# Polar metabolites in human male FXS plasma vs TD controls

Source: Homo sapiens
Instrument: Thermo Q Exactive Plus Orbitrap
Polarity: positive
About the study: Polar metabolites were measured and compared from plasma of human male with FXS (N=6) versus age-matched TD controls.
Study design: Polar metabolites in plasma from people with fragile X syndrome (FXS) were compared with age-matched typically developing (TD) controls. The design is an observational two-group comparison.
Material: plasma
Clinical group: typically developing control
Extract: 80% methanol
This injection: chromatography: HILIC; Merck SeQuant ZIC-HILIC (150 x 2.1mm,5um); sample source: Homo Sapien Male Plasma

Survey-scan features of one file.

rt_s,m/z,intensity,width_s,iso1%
448,145.133,6.9e5,47,-
450,158.154,6.4e5,24,11
453,90.055,1.1e6,14,-
456,188.103,2.2e6,14,8
456,252.107,1.5e6,10,12
456,189.123,7.0e5,17,11
457,205.068,9.5e5,11,-
458,105.102,5.5e6,6,-
458,174.087,1.2e6,13,8
460,88.076,8.6e6,9,-
460,205.082,1.4e6,10,8
460,111.092,1.2e6,6,-
460,90.092,9.7e5,61,-
461,104.071,1.9e6,23,-
461,116.071,1.1e6,13,-
463,122.081,9.6e6,57,-
463,138.102,2.7e6,11,-
463,129.102,1.1e6,47,-
463,115.087,1.0e6,47,-
464,140.118,3.0e6,50,8
464,126.103,1.8e6,38,8
466,104.118,3.6e6,9,-
466,195.113,1.5e6,48,-
466,111.092,1.2e6,44,-
466,213.123,1.1e6,36,13
466,230.150,1.0e6,47,-
466,212.139,9.9e5,48,-
466,250.093,7.6e5,53,8
466,231.134,7.3e5,17,18
467,120.066,1.4e7,13,5
467,74.061,3.9e6,13,5
467,102.055,3.5e6,13,5
467,123.055,3.3e6,30,-
467,250.051,2.7e6,34,7
467,95.061,2.4e6,7,-
467,87.092,2.1e6,9,-
467,127.087,1.7e6,17,-
467,156.042,1.2e6,7,-
467,132.065,7.8e5,6,-
468,93.045,1.4e6,7,-
468,156.083,9.6e5,17,-
468,318.129,8.6e5,14,-
470,88.076,1.1e7,27,-
471,156.077,1.5e8,16,7
471,110.071,4.8e7,16,5
471,106.086,4.9e6,17,5
471,162.097,4.7e6,14,-
471,72.081,2.2e6,47,7
471,124.087,2.1e6,14,-
471,157.074,1.6e6,14,-
473,111.055,9.3e6,14,5
473,90.055,7.1e6,6,-
473,178.058,7.0e6,13,6
473,132.066,4.5e6,6,-
473,104.118,4.5e6,17,6
473,95.061,2.5e6,16,6
473,112.087,1.9e6,13,-
473,220.108,1.8e6,18,14
473,202.097,1.5e6,18,-
473,166.097,1.4e6,16,-
473,86.097,1.4e6,37,-
473,152.118,1.1e6,51,-
473,177.102,8.6e5,48,-
473,190.097,8.0e5,10,-
474,83.061,3.2e6,13,-
474,238.118,1.0e6,20,-
474,115.088,8.4e5,17,-
475,132.071,2.0e6,7,-
475,144.113,6.7e5,41,-
477,114.103,7.6e5,44,-
478,132.077,3.3e8,11,5
478,258.110,7.9e6,11,8
478,133.074,3.8e6,11,5
478,127.087,1.6e6,27,-
478,177.087,1.2e6,17,-
478,170.032,1.1e6,11,-
478,141.102,1.0e6,35,-
478,203.175,1.0e6,50,-
480,90.055,1.9e7,16,4
480,114.066,1.0e7,11,4
480,104.107,7.2e6,17,6
480,136.048,2.8e6,11,6
480,154.059,1.9e6,10,-
480,280.092,1.8e6,11,-
480,140.068,1.1e6,16,-
480,116.107,7.2e5,20,-
480,296.065,6.6e5,14,-
481,203.052,1.7e6,13,7
481,84.045,1.5e6,4,-
483,234.077,5.5e6,17,9
483,156.042,1.4e6,18,-
484,129.066,5.9e7,13,6
484,83.061,8.3e6,14,5
484,309.129,1.6e6,14,-
484,190.118,7.8e5,16,-
485,101.071,1.5e6,6,-
485,230.096,9.1e5,13,-
485,331.111,8.5e5,13,19
487,84.045,2.4e7,6,-
487,131.053,5.8e6,6,-
487,217.129,9.8e5,11,-
487,979.941,9.7e5,10,-
487,280.186,7.1e5,30,-
488,169.058,1.1e7,11,5
488,105.102,9.4e6,41,-
488,152.032,1.4e6,13,-
490,104.118,4.4e6,9,-
490,151.048,2.2e6,11,6
490,229.118,1.8e6,13,11
490,147.070,9.2e5,10,-
491,124.087,1.9e6,17,-
491,148.073,1.1e6,14,-
491,979.607,7.7e5,17,-
491,128.071,6.3e5,21,-
491,146.165,6.2e5,43,-
492,147.076,1.4e8,16,0
492,84.045,3.5e7,9,5
492,148.080,8.2e6,16,2
492,126.022,3.7e6,13,-
492,101.071,3.3e6,13,-
492,171.076,3.2e6,17,10
492,114.066,1.6e6,13,-
494,130.050,1.4e8,16,6
494,133.061,1.4e6,6,-
494,153.066,1.4e6,14,-
494,146.081,8.9e5,20,-
495,979.719,6.8e5,9,-
497,88.076,9.7e6,10,-
497,365.105,3.2e6,9,17
497,211.107,9.9e5,20,-
497,130.045,6.9e5,13,-
497,146.092,6.3e5,13,-
498,74.097,6.1e6,14,-
498,86.060,2.2e6,18,-
498,126.103,1.1e6,13,-
498,239.063,8.5e5,9,-
500,125.071,1.3e6,16,-
500,194.129,9.3e5,21,-
500,103.087,6.6e5,16,-
500,255.097,6.2e5,18,-
501,118.086,1.8e7,10,-
501,217.082,1.1e7,13,9
501,123.055,3.4e6,11,-
501,133.061,3.1e6,10,5
501,189.087,1.9e6,13,8
501,124.087,1.7e6,9,-
501,115.123,6.6e5,41,-
504,132.065,9.2e5,6,-
505,90.055,2.2e6,11,-
505,176.103,1.0e6,13,-
507,346.020,3.6e6,11,12
508,139.018,1.9e6,8,-
508,676.056,6.5e5,13,-
509,293.075,1.1e6,14,-
509,331.018,6.5e5,14,-
511,293.084,2.3e6,16,-
511,331.028,1.8e6,14,-
511,350.018,1.3e6,11,-
511,293.124,6.7e5,13,-
512,496.063,1.1e7,11,39
512,826.100,2.1e6,8,76
512,97.992,1.7e6,18,-
512,661.583,1.4e6,10,-
512,410.018,1.2e6,11,16
512,498.059,7.5e5,10,37
514,293.097,4.7e8,16,11
514,331.044,2.7e8,14,11
514,661.081,4.2e7,11,21
514,372.071,1.9e7,14,12
514,315.067,1.6e7,14,18
514,160.060,1.4e7,16,7
514,132.065,6.9e6,14,5
514,349.055,6.3e6,14,10
514,335.037,5.7e6,14,12
514,645.104,3.7e6,11,32
514,73.453,2.2e6,11,-
514,287.055,2.1e6,14,10
514,991.118,1.9e6,11,29
514,247.092,1.6e6,16,9
514,328.081,1.4e6,13,-
514,665.074,1.4e6,11,38
514,73.274,9.8e5,14,-
514,515.036,8.9e5,11,53
514,102.055,6.9e5,13,-
515,371.074,1.3e6,18,-
515,114.055,6.2e5,28,-
517,353.026,1.2e6,20,19
518,106.050,1.2e6,13,-
518,478.098,6.5e5,10,-
519,102.055,8.7e5,14,-
521,315.079,1.4e7,14,10
521,148.060,8.7e6,10,6
521,84.045,2.3e6,7,5
522,118.061,3.0e6,7,4
524,647.092,2.0e6,8,22
528,317.055,6.1e7,11,11
528,159.076,8.5e6,14,6
528,176.103,7.6e6,14,6
528,650.130,1.5e6,9,26
528,334.082,1.0e6,11,11
528,339.037,6.5e5,17,16
529,355.011,1.1e7,14,10
529,359.006,3.6e6,14,12
529,184.073,9.9e5,17,-
529,113.071,8.5e5,16,-
536,346.009,7.2e5,19,-
538,74.097,5.6e6,23,-
539,88.076,5.9e6,16,-
542,74.097,5.7e6,7,-
542,276.119,2.5e6,12,9
545,105.102,8.0e6,9,-
545,298.052,1.3e6,17,8
548,114.066,8.3e5,49,-
552,122.081,5.9e6,55,-
558,241.031,6.3e6,13,6
558,263.013,1.4e6,12,7
558,126.103,7.6e5,36,-
561,88.076,1.1e7,7,-
562,105.102,1.2e7,17,-
562,127.087,6.6e5,43,-
567,74.097,6.3e6,12,-
570,72.081,1.4e6,114,-
572,140.118,1.5e6,63,-
572,138.102,1.5e6,62,-
572,162.112,7.1e5,46,-
572,114.103,6.9e5,104,-
572,195.113,6.2e5,128,-
578,105.102,1.2e7,17,-
578,74.097,6.4e6,12,-
580,104.118,2.2e6,45,-
581,113.107,3.1e6,76,-
583,104.107,1.2e7,6,-
583,74.097,6.7e6,16,-
585,87.092,1.4e6,45,-
588,131.118,1.4e6,9,-
590,104.118,1.9e6,6,-
594,105.110,4.3e6,17,4
594,87.092,1.2e6,12,-
595,104.107,7.5e7,17,0
595,74.097,6.1e6,10,-
597,88.076,1.3e7,58,5
597,123.040,1.3e6,70,-
597,127.087,6.9e5,13,-
601,105.102,1.3e7,7,5
601,87.092,1.2e6,45,-
601,337.171,7.4e5,10,10
613,105.102,1.2e7,10,-
617,140.118,1.4e6,110,-
617,126.103,8.1e5,53,-
619,88.076,1.2e7,14,-
621,175.144,1.8e6,16,9
630,105.102,1.1e7,25,-
633,203.150,4.6e6,19,9
639,88.076,1.1e7,10,-
652,293.097,2.6e6,13,11
665,88.076,1.0e7,4,-
672,105.102,1.1e7,12,-
675,74.097,6.2e6,20,-
676,123.040,1.3e6,182,-
678,189.160,2.3e6,17,9
683,88.076,1.2e7,32,-
688,116.071,4.7e6,20,5
688,133.097,4.4e6,20,5
688,70.066,8.3e5,104,8
688,191.139,7.5e5,17,11
689,115.087,2.2e6,22,5
694,74.097,6.4e6,17,-
712,88.076,1.1e7,7,-
712,161.128,2.6e6,17,7
714,74.097,6.5e6,14,-
722,88.076,1.2e7,20,-
727,74.097,6.9e6,26,-
746,84.081,5.2e6,7,-
747,105.102,1.1e7,33,-
747,104.119,2.7e6,187,-
749,74.097,7.1e6,19,-
749,113.108,3.3e6,139,-
749,191.102,7.7e5,20,8
750,147.113,1.7e7,20,7
751,130.086,1.2e7,19,7
751,84.081,6.1e6,6,7
753,129.102,1.0e6,26,9
756,84.081,5.9e6,12,-
763,88.076,1.2e7,10,-
763,74.097,7.4e6,23,-
763,131.118,1.5e6,199,-
763,87.092,1.5e6,124,-
782,175.119,4.3e7,25,7
782,88.076,1.1e7,4,-
782,181.139,1.3e6,25,-
782,176.116,6.2e5,25,-
786,112.087,2.0e6,23,4
786,130.097,1.0e6,23,-
787,88.076,1.1e7,17,-
789,123.040,1.2e6,10,-
792,105.103,9.5e6,25,-
792,74.097,7.2e6,10,-
799,88.076,9.8e6,7,-
799,74.097,6.5e6,10,-
806,74.097,6.5e6,9,-
811,88.076,9.1e6,14,-
811,189.134,2.6e6,22,7
818,88.076,9.9e6,7,-
829,88.076,1.0e7,10,-
838,88.076,1.0e7,6,-
842,113.108,2.9e6,26,-
847,74.097,7.5e6,9,-
851,88.076,1.1e7,12,-
851,105.102,1.0e7,61,-
863,88.076,1.1e7,7,-
870,74.097,7.7e6,29,-
889,88.076,1.0e7,10,-
896,88.076,1.1e7,12,-
896,74.097,7.8e6,25,-
900,88.076,9.9e6,7,-
918,74.097,7.7e6,12,-
918,72.081,1.4e6,23,-
922,74.097,6.9e6,9,-
932,113.107,3.4e6,112,-
935,88.076,9.9e6,10,-
935,74.097,7.5e6,6,-
937,105.102,8.9e6,17,-
937,127.087,6.2e5,30,-
954,74.097,8.3e6,23,-
973,88.076,1.1e7,9,-
974,105.102,9.1e6,17,-
983,74.097,8.0e6,9,-
